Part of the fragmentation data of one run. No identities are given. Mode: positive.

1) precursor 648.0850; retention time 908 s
++++ over 50%: 526.989,273.074,338.141,281.245,269.249,233.174,529.394,575.437,284.267,354.061.

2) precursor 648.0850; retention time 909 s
+++ 15 to 50%: 244.168,373.301,574.520,231.152,253.148,607.375,613.801,468.205,479.370,589.515,356.352. ++++ over 50%: 269.252,393.083,634.740.

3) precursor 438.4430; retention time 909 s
+++ 15 to 50%: 219.124,133.089,264.086,368.382,239.151,273.145,149.126,359.085. ++++ over 50%: 369.390,368.395,359.213,219.087,357.147.

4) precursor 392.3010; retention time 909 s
++++ over 50%: 255.015,145.027,336.212,259.240,121.065.

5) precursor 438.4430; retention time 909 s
+++ 15 to 50%: 100.114,239.157,304.154,357.151,256.182,325.777,149.047,172.167,436.451. ++++ over 50%: 368.402,368.373,369.396.

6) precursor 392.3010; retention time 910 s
+++ 15 to 50%: 109.101. ++++ over 50%: 374.206,205.042,307.156.

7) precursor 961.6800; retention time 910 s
++++ over 50%: 679.970,686.465,858.965,269.969,680.176,438.116,878.117.

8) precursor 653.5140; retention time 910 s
+++ 15 to 50%: 454.210,501.023. ++++ over 50%: 534.387,206.138,607.373,510.433,286.117.

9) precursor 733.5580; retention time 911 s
++ 4 to 15%: 497.113,648.098,693.495,504.314,532.404,123.113,375.263. +++ 15 to 50%: 487.334. ++++ over 50%: 733.557.

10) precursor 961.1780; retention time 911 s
++ 4 to 15%: 319.190,916.825,631.182,636.183,469.245,848.077,575.385,898.929. ++++ over 50%: 961.168.

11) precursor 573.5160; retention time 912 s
+++ 15 to 50%: 533.443,109.100,200.973,488.373,158.962,247.090,518.297. ++++ over 50%: 533.470.

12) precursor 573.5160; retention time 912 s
+++ 15 to 50%: 181.083,291.295,492.280,378.365. ++++ over 50%: 533.476,533.452.

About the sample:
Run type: blank
Title: CoverCrop RootExudates LCMS/MS DDA
